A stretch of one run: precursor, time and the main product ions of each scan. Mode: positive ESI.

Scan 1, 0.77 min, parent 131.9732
86.0984:100 122.0189:85

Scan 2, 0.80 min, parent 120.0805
103.0511:12 120.0809:100

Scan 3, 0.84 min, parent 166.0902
102.9720:10 116.9670:8 120.0812:100 121.0848:35 125.9895:11 131.0502:7 131.0676:8 149.0607:10

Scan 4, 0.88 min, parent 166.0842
84.9606:6 93.0688:4 120.0814:100 121.0834:7 138.9879:4 149.0567:4 162.0083:4

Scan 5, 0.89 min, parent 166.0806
103.0508:6 120.0800:100 120.9823:6 121.0821:28 124.0844:5 125.0964:5 125.9885:8 138.9956:5 148.0760:3 149.0602:17 149.0943:4

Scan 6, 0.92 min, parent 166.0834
103.0594:9 120.0796:92 121.0784:4 124.0849:4 125.9886:4 131.0433:4 131.0536:4 143.9959:10 149.0554:4 166.0858:100

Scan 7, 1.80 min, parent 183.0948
113.9621:11 131.9725:18 141.9558:12 159.9698:47 165.0517:12 183.0988:100

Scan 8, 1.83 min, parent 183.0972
97.9617:14 98.9670:10 113.9567:10 141.9603:26 155.1020:7 159.9681:17 165.0890:13 167.1008:7 177.9820:8 183.0960:100

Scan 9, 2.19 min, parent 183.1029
93.0716:22 95.0481:58 98.0693:24 99.0470:32 125.0595:33 131.9663:14 160.9698:17 165.0899:21 165.1115:25 165.1320:19 177.9817:35 179.9759:14 183.1042:100

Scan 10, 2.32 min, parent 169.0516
109.0650:49 125.0567:44 141.0512:100 151.0750:93

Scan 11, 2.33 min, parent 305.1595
184.9398:9 185.1118:12 205.0097:5 251.0703:3 287.1380:11 303.1892:12 305.1627:100

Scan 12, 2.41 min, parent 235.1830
86.0961:13 177.0815:4 187.0741:4 199.0966:5 217.1074:5 235.1811:100

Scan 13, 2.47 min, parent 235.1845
86.0961:36 184.0474:6 235.1807:100

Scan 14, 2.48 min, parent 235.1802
86.0966:40 127.0364:6 192.9491:6 235.1833:100

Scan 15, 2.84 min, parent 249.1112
115.0778:88 195.0819:73 197.1559:65 205.0901:62 218.0965:37 231.0547:59 231.0970:100

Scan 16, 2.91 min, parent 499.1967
140.0662:100 162.0660:34 185.0868:52 192.0786:49 193.0304:67 209.0848:64 213.1044:49 221.1260:17 243.0387:14 497.2312:28 497.2682:34

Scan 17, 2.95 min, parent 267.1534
85.0986:6 117.0860:7 137.0941:8 160.9989:3 172.0889:10 195.0115:7 198.9583:5 203.0521:5 231.1369:10 249.1072:7 249.1452:4 250.9904:6 267.1552:100

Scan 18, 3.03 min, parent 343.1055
97.0299:5 127.0364:6 153.0446:7 162.0752:8 165.0536:4 165.0883:5 181.0488:100 182.0531:16 183.0589:5 197.0803:5 199.0567:17 200.0653:9 211.1415:5 220.1026:6 247.0626:4 255.1562:5 307.1882:5 309.1683:6 325.0880:12 327.0892:5 341.1585:7 341.1836:6

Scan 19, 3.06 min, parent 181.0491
153.0562:13 159.9674:13 176.9889:16 178.8616:14 181.0477:100

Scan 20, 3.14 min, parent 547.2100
115.9562:7 163.0728:14 177.0095:12 212.0955:11 218.0180:8 243.1320:10 286.1456:5 286.1711:9 328.9552:8 386.1337:12 413.9593:2 417.0100:8 435.0536:6 477.2209:4 481.1430:8 497.2818:9 508.1406:4 523.1288:4 544.3489:6 547.2150:100

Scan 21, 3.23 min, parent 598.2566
167.0710:21 173.0594:13 180.0849:21 181.0493:13 183.0721:14 185.0420:10 205.0876:72 206.0878:10 217.0842:22 223.0973:13 226.9794:10 235.1017:11 265.1061:100 266.1047:20 279.0979:8 323.1207:12 330.1273:9 351.1206:31 395.1211:10 401.1571:42 419.1776:11 439.1706:8

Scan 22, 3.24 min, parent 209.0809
118.0395:11 121.0598:14 139.0740:7 143.9903:11 148.0567:15 149.0549:5 159.0399:8 159.0555:12 162.0005:8 163.0821:9 165.1255:8 176.0444:12 177.0528:46 179.0650:9 181.0868:16 191.0674:17 194.0621:10 209.0776:100

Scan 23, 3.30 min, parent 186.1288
136.9521:11 158.9919:4 160.0078:14 161.0940:12 163.1163:100 179.9515:11 181.1273:8 181.9528:18 182.1320:15 186.1317:66

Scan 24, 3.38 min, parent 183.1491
97.9736:13 141.9589:23 149.1046:15 156.1407:43 159.9641:11 165.0994:5 183.1509:100

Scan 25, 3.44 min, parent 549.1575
140.0589:14 153.9886:11 205.0407:15 226.0351:8 228.9102:7 238.9470:9 243.1157:4 308.1086:10 326.9548:6 330.1623:11 345.1454:8 376.0436:13 411.9302:12 433.9368:11 445.0684:8 447.0786:7 479.1616:10 495.2049:12 508.9978:12 546.2930:5 549.1625:100

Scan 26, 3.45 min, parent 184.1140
75.0276:14 95.0149:10 115.0601:9 119.9359:3 150.0210:14 152.9957:14 161.0986:100 162.0997:12 163.1199:22 172.9459:10 174.1015:9 178.8794:8 179.1100:27 180.1134:10 181.1198:18 184.1140:99

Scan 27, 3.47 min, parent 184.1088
93.0378:14 109.1089:4 113.1107:16 113.9676:14 115.0559:8 123.0864:13 143.0856:32 143.9612:10 156.1375:17 159.9697:38 161.1003:100 163.1115:13 167.1062:11 168.0556:12 177.9748:7 179.1135:13 181.1188:24

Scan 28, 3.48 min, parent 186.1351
107.0808:7 121.0634:10 159.9751:15 162.1031:12 163.0461:10 163.1170:100 163.2115:4 163.9376:10 164.1175:26 169.9847:10 181.0452:8 181.1265:46 181.8510:4 182.1396:17 183.9844:5

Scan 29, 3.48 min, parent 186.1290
95.0495:11 111.0423:10 119.0026:8 127.0938:26 133.1016:8 135.0876:8 135.9458:15 139.1097:11 144.0886:6 145.0807:6 145.1041:8 163.1138:100 167.1398:11 181.1244:36 182.1315:6

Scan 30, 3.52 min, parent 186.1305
75.0276:5 99.0599:17 107.0587:9 127.1004:8 145.1098:20 147.1080:11 158.1107:8 162.0085:5 163.1131:100 164.1156:8 181.1309:16 186.1302:69

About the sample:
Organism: Homo sapiens
MS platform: maXis
Preparation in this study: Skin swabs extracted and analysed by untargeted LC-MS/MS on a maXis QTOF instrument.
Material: skin swab
Clinical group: healthy
Title: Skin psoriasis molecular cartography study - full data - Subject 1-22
